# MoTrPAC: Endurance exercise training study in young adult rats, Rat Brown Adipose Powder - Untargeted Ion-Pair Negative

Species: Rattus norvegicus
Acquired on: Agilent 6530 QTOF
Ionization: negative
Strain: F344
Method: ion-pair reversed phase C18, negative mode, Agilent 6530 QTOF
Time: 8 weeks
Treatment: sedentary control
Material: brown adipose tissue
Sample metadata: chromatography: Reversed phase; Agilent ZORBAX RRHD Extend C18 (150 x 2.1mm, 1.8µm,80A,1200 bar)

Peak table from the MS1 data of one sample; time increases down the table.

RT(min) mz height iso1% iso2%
2.38 609.195 2.3e3 - -
2.40 736.377 1.1e4 32 -
2.40 754.348 1.0e4 39 41
2.40 607.292 1.0e4 32 47
2.40 380.177 9.7e3 - -
2.40 215.065 9.2e3 - -
2.40 396.139 9.1e3 22 -
2.40 683.275 8.2e3 37 50
2.40 588.114 8.1e3 37 42
2.40 136.108 8.0e3 - -
2.40 277.084 7.8e3 - -
2.40 595.338 7.6e3 30 -
2.40 671.322 7.5e3 30 -
2.40 417.065 7.4e3 31 -
2.40 270.005 6.8e3 - -
2.40 889.452 5.9e3 37 -
2.40 600.249 5.7e3 - -
2.40 760.368 5.4e3 46 53
2.40 741.192 5.3e3 41 46
2.40 371.188 4.9e3 - -
2.40 907.424 4.9e3 56 -
2.40 445.193 4.1e3 - -
2.40 748.324 4.1e3 - -
2.40 432.032 4.0e3 - -
2.40 558.163 4.0e3 43 -
2.40 594.135 3.8e3 - -
2.40 895.471 3.5e3 - -
2.40 824.399 3.5e3 - -
2.40 723.219 3.2e3 - -
2.40 375.121 3.2e3 - -
2.40 830.331 3.1e3 - -
2.40 528.198 3.0e3 - -
2.40 606.279 2.9e3 - -
2.40 714.246 2.9e3 - -
2.40 613.312 2.7e3 - -
2.40 913.444 2.7e3 - -
2.40 538.217 2.7e3 - -
2.40 681.274 2.6e3 - -
2.40 577.218 2.6e3 - -
2.40 110.025 2.6e3 - -
2.40 989.427 2.5e3 - -
2.40 918.356 2.5e3 - -
2.40 588.316 2.4e3 - -
2.40 604.083 2.4e3 - -
2.40 842.370 2.3e3 - -
2.40 898.276 2.2e3 - -
2.40 702.291 2.2e3 - -
2.40 812.362 2.2e3 - -
2.40 680.269 2.2e3 - -
2.40 697.218 2.1e3 - -
2.42 447.172 1.1e4 - -
2.42 99.926 9.1e3 - -
2.42 132.924 8.8e3 - -
2.42 423.082 7.8e3 30 -
2.42 100.934 6.2e3 - -
2.42 536.219 5.9e3 - -
2.42 570.142 5.4e3 55 -
2.42 576.160 5.2e3 42 -
2.42 606.183 5.2e3 - -
2.42 435.039 5.0e3 40 44
2.42 765.280 4.7e3 40 51
2.42 118.928 4.5e3 - -
2.42 524.264 4.5e3 - -
2.42 218.111 4.2e3 - -
2.42 747.306 4.1e3 - -
2.42 303.044 4.1e3 - -
2.42 659.285 4.1e3 - -
2.42 549.214 4.0e3 - -
2.42 442.156 3.5e3 - -
2.42 288.180 3.4e3 - -
2.42 753.330 3.1e3 - -
2.42 457.125 3.1e3 - -
2.42 588.211 2.9e3 - -
2.42 696.275 2.9e3 - -
2.42 747.210 2.7e3 - -
2.42 613.204 2.6e3 - -
2.42 841.262 2.5e3 - -
2.42 303.943 2.4e3 - -
2.42 847.289 2.3e3 - -
2.42 608.180 2.3e3 - -
2.42 690.184 2.3e3 - -
2.42 441.058 2.3e3 - -
2.42 200.056 2.2e3 - -
2.42 596.129 2.1e3 - -
2.42 188.046 2.1e3 - -
2.42 783.259 2.1e3 - -
2.42 435.239 2.1e3 - -
2.43 594.230 9.4e3 - -
2.43 306.051 8.9e3 - -
2.43 517.041 4.6e3 38 -
2.43 368.077 4.5e3 - -
2.43 688.186 3.6e3 - -
2.43 770.189 3.0e3 - -
2.43 741.288 2.5e3 - -
2.43 523.058 2.2e3 - -
2.43 592.121 2.2e3 - -
2.43 625.201 2.1e3 - -
2.45 541.129 8.1e3 32 -
2.45 388.052 7.9e3 - -
2.45 294.095 6.6e3 - -
2.45 114.934 5.5e3 - -
2.45 529.176 4.4e3 - -
2.45 670.215 2.8e3 - -
2.45 478.141 2.7e3 - -
2.45 547.148 2.5e3 - -
2.45 652.146 2.5e3 - -
2.45 776.211 2.3e3 - -
2.45 111.021 2.3e3 - -
2.45 505.085 2.2e3 - -
2.45 681.142 2.2e3 - -
2.45 506.148 2.2e3 - -
2.45 625.129 2.2e3 - -
2.47 376.098 5.7e3 - -
2.47 605.159 4.5e3 - -
2.47 115.921 3.8e3 - -
2.47 499.068 3.5e3 - -
2.47 472.124 2.9e3 - -
2.47 599.142 2.7e3 - -
2.47 345.992 2.7e3 - -
2.47 487.131 2.5e3 - -
2.47 616.088 2.3e3 - -
2.47 412.068 2.2e3 - -
2.47 619.113 2.2e3 - -
2.47 781.118 2.1e3 - -
2.48 452.083 8.8e3 24 -
2.48 359.004 7.7e3 21 101
2.48 325.065 5.8e3 - -
2.48 534.085 5.8e3 - -
2.48 390.050 3.2e3 - -
2.48 472.052 2.9e3 - -
2.48 554.057 2.2e3 - -
2.48 548.038 2.1e3 - -
2.50 401.051 3.4e3 - -
2.50 441.005 2.9e3 - -
2.50 610.072 2.9e3 - -
2.50 206.011 2.8e3 - -
2.50 664.010 2.4e3 - -
2.50 582.001 2.4e3 - -
2.50 449.978 2.3e3 - -
2.50 467.951 2.2e3 - -
2.50 646.021 2.2e3 - -
2.50 385.946 2.1e3 - -
2.52 628.044 3.9e3 54 64
2.52 143.992 3.6e3 - -
2.52 464.038 3.5e3 - -
2.52 588.024 2.3e3 - -
2.53 249.979 2.7e3 - -
2.55 400.978 3.6e3 34 -
2.55 378.904 2.6e3 - -
2.55 387.026 2.4e3 - -
2.55 714.960 2.2e3 - -
2.55 540.975 2.1e3 - -
2.57 474.968 7.9e3 - -
2.57 538.998 5.4e3 - -
2.57 394.961 3.3e3 - -
2.57 576.939 3.3e3 - -
2.57 235.979 2.2e3 - -
2.57 374.926 2.1e3 - -
2.58 398.982 8.5e3 - -
2.58 463.012 7.4e3 - -
2.58 236.972 6.0e3 - -
2.58 316.979 5.5e3 - -
2.58 574.949 3.9e3 - -
2.58 482.982 3.8e3 - -
2.58 296.901 3.3e3 - -
2.58 656.953 2.8e3 - -
2.58 592.938 2.7e3 - -
2.58 223.020 2.7e3 - -
2.58 550.892 2.3e3 - -
2.58 159.940 2.2e3 - -
2.58 450.922 2.2e3 - -
2.58 552.884 2.2e3 - -
2.58 234.866 2.1e3 - -
2.60 381.009 1.0e4 19 -
2.60 556.970 8.5e3 - -
2.60 217.854 3.4e3 - -
2.60 545.014 3.1e3 - -
2.60 318.976 2.6e3 - -
2.60 510.934 2.6e3 - -
2.60 529.924 2.6e3 - -
2.60 614.925 2.2e3 - -
2.62 374.993 7.6e3 - -
2.62 480.985 7.4e3 - -
2.62 516.955 4.8e3 - -
2.62 416.979 4.2e3 - -
2.62 598.957 3.6e3 - -
2.62 562.985 3.0e3 - -
2.62 518.951 3.0e3 - -
2.62 314.872 3.0e3 - -
2.62 429.949 2.8e3 - -
2.62 616.928 2.5e3 - -
2.62 532.925 2.4e3 - -
2.62 452.919 2.4e3 - -
2.62 720.975 2.4e3 - -
2.62 658.942 2.3e3 - -
2.62 680.962 2.3e3 - -
2.63 392.965 5.9e3 - -
2.63 456.995 5.9e3 - -
2.63 638.973 5.1e3 - -
2.63 422.998 4.3e3 - -
